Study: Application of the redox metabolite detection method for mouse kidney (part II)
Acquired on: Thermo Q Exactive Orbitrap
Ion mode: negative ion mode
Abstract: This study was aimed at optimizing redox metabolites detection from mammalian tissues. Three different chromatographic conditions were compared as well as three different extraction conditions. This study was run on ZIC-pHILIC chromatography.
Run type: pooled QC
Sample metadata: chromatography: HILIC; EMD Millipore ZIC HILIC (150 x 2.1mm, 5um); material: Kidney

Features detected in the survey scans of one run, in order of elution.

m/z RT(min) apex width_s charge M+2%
694.767 19.83 4.6e4 30 - -
335.900 19.85 9.5e4 39 - -
470.838 19.85 8.5e4 37 - -
102.990 19.85 8.5e4 34 - -
611.802 19.85 7.6e4 3 - -
799.729 19.85 7.3e4 6 - -
246.942 19.85 7.3e4 12 - -
538.821 19.85 6.0e4 28 - -
664.783 19.85 5.3e4 22 - -
371.871 19.85 4.9e4 19 - -
314.900 19.88 1.3e5 19 - -
673.769 19.88 1.0e5 13 - -
230.936 19.88 6.7e4 33 - -
80.012 19.88 6.5e4 9 - -
558.819 19.88 6.5e4 16 - -
74.993 19.88 5.9e4 13 - -
127.040 19.88 4.7e4 27 - -
101.981 19.90 1.4e5 54 - -
484.850 19.90 1.1e5 6 - -
444.849 19.90 5.7e4 9 - -
735.751 19.90 5.4e4 6 - -
832.715 19.90 4.8e4 9 - -
905.693 19.90 4.7e4 7 - -
266.929 19.93 1.7e5 54 - -
620.786 19.93 8.1e4 10 - -
555.810 19.93 5.0e4 4 - -
477.834 19.93 5.0e4 9 2 -
192.911 19.93 4.9e4 6 - -
318.888 19.93 4.8e4 3 - -
946.671 19.95 1.0e5 10 - -
587.798 19.95 8.2e4 9 - -
567.802 19.95 6.4e4 15 - -
180.958 19.95 5.8e4 15 - -
461.838 19.95 5.1e4 6 - -
488.827 19.95 4.5e4 10 - -
408.855 19.98 2.9e5 10 - -
840.705 19.98 1.1e5 15 - -
746.747 19.98 8.8e4 12 - -
693.766 19.98 7.1e4 18 - -
584.791 19.98 6.3e4 4 1 -
375.869 20.00 2.2e5 12 - -
425.842 20.00 6.8e4 4 1 -
119.050 20.00 4.9e4 7 - -
617.777 20.00 4.8e4 6 - -
374.873 20.00 4.8e4 4 - -
637.774 20.00 4.6e4 7 - -
595.785 20.02 5.4e4 4 1 -
458.829 20.02 4.9e4 9 1 -
355.873 20.03 2.4e5 12 1 -
522.806 20.03 2.3e5 12 - -
628.773 20.03 1.9e5 12 - -
562.800 20.03 1.3e5 13 - -
564.794 20.03 8.2e4 4 - -
372.860 20.03 8.0e4 9 - -
405.847 20.03 6.9e4 9 - -
169.087 20.03 5.9e4 31 - -
342.883 20.03 5.1e4 6 - -
592.777 20.03 5.0e4 6 - -
425.828 20.03 4.9e4 4 - -
388.867 20.03 4.6e4 13 - -
572.781 20.03 4.6e4 4 - -
456.835 20.05 2.7e5 13 - -
350.870 20.05 5.2e5 12 - -
352.865 20.05 7.8e4 6 - -
856.679 20.05 6.5e4 9 - -
234.945 20.05 6.4e4 15 - -
254.919 20.05 5.7e4 11 - -
494.831 20.05 5.0e4 6 - -
363.860 20.08 1.2e5 4 1 -
106.041 20.08 9.0e4 6 - -
371.847 20.08 6.3e4 7 - -
383.856 20.08 6.2e4 9 - -
109.041 20.08 5.5e4 7 - -
450.817 20.08 5.0e4 9 - -
750.714 20.08 4.9e4 9 - -
407.841 20.08 4.6e4 4 - -
433.831 20.08 4.5e4 6 - -
472.809 20.10 1.6e5 10 1 32
538.780 20.10 1.3e5 9 - -
410.825 20.10 6.6e4 10 - -
644.746 20.10 1.1e5 7 - -
166.054 20.10 1.1e5 30 - -
424.829 20.10 9.7e4 9 - -
344.853 20.10 8.5e4 9 - -
578.774 20.10 8.2e4 9 - -
250.948 20.10 6.6e4 26 - -
360.851 20.10 5.8e4 6 - -
312.875 20.10 5.3e4 6 - -
328.888 20.10 4.8e4 9 - -
380.848 20.10 4.5e4 6 - -
178.934 20.10 4.5e4 16 - -
127.077 20.10 4.5e4 15 - -
279.233 20.10 4.5e4 4 - -
594.747 20.12 5.0e4 9 - -
432.816 20.13 4.1e5 9 1 -
366.844 20.13 3.7e5 12 1 -
554.756 20.13 1.1e5 10 - -
660.720 20.13 7.0e4 8 - -
488.782 20.15 1.1e5 10 - -
440.803 20.15 6.3e4 5 1 -
490.779 20.15 4.9e4 5 - -
426.798 20.17 5.9e4 9 - -
368.842 20.18 7.7e4 11 - -
282.903 20.18 7.6e4 14 - -
222.924 20.18 7.5e4 18 - -
450.788 20.18 6.3e4 11 - -
466.791 20.18 4.6e4 9 - -
676.696 20.18 4.6e4 9 - -
326.852 20.20 5.1e5 14 1 14
382.818 20.20 2.8e5 17 1 25
448.790 20.20 2.6e5 12 - -
570.729 20.20 8.8e4 11 - -
360.827 20.20 6.5e4 11 - -
506.754 20.20 4.9e4 9 - -
504.756 20.22 8.5e4 13 - -
304.870 20.23 5.1e4 14 - -
115.076 20.25 3.8e5 6 - -
90.971 20.25 3.5e5 37 - -
464.764 20.25 2.2e5 19 - -
75.009 20.28 1.2e5 129 - -
466.762 20.28 7.9e4 14 - -
89.024 20.30 2.5e5 18 - -
586.703 20.30 8.0e4 16 - -
221.155 20.30 5.2e4 36 - -
520.730 20.33 8.8e4 20 - -
564.722 20.33 5.1e4 20 - -
442.772 20.33 5.0e4 11 - -
224.083 20.35 4.6e4 28 - -
480.738 20.38 2.1e5 42 - -
602.677 20.38 7.7e4 31 - -
536.704 20.38 6.1e4 33 - -
74.994 20.38 5.9e4 48 - -
604.675 20.38 4.5e4 7 1 -
580.696 20.40 8.7e4 36 - -
137.036 20.43 4.6e4 21 - -
260.906 20.45 1.1e5 28 - -
442.783 20.45 4.6e4 9 - -
74.968 20.48 1.5e5 40 - -
618.652 20.48 8.8e4 30 - -
482.736 20.50 8.0e4 41 - -
118.964 20.53 8.1e4 39 - -
161.953 20.53 7.5e4 37 - -
458.757 20.53 7.1e4 27 - -
162.954 20.53 5.3e4 34 - -
162.948 20.55 2.6e5 39 - -
498.710 20.55 1.1e5 30 - -
432.738 20.55 6.3e4 23 - -
194.949 20.55 5.4e4 37 - -
116.964 20.55 4.5e4 6 - -
216.916 20.58 2.1e5 37 - -
376.772 20.58 1.1e5 28 - -
634.626 20.58 6.1e4 22 - -
292.828 20.60 4.4e5 33 - -
120.972 20.60 3.7e5 24 - -
414.766 20.60 2.9e5 36 - -
172.926 20.60 1.6e5 31 - -
139.976 20.60 8.0e4 34 - -
552.677 20.60 6.1e4 18 - -
202.918 20.60 5.6e4 37 - -
358.800 20.63 4.9e5 40 - -
121.029 20.63 4.1e5 13 - -
496.712 20.63 2.4e5 31 - -
156.914 20.63 1.5e5 37 - -
294.826 20.63 1.4e5 28 - -
416.764 20.63 1.1e5 34 - -
200.903 20.63 9.8e4 36 - -
254.872 20.63 6.7e4 22 - -
536.730 20.63 4.6e4 13 - -
512.686 20.65 1.3e5 19 - -
238.859 20.65 3.4e5 36 - -
436.775 20.65 1.7e5 22 - -
117.963 20.65 1.1e5 36 - -
420.800 20.65 8.7e4 39 - -
298.862 20.65 8.0e4 28 - -
514.684 20.67 6.5e4 13 - -
336.818 20.68 3.7e5 30 1 29
374.774 20.68 3.0e5 30 1 -
430.740 20.68 1.5e5 24 - -
314.851 20.68 9.7e4 21 - -
474.731 20.68 7.0e4 18 - -
612.644 20.68 6.1e4 16 - -
438.772 20.68 6.0e4 18 - -
134.970 20.68 5.6e4 37 - -
360.798 20.70 1.5e5 39 - -
596.669 20.70 1.0e5 27 - -
598.666 20.70 5.4e4 18 - -
392.775 20.75 4.5e4 27 - -
221.891 20.75 4.7e4 6 - -
96.977 20.78 1.2e5 11 - -
538.701 20.78 5.2e4 4 - -
232.905 20.83 8.5e4 38 - -
90.971 20.85 4.1e5 11 - -
109.041 20.85 9.3e4 6 - -
106.041 20.85 6.2e4 8 - -
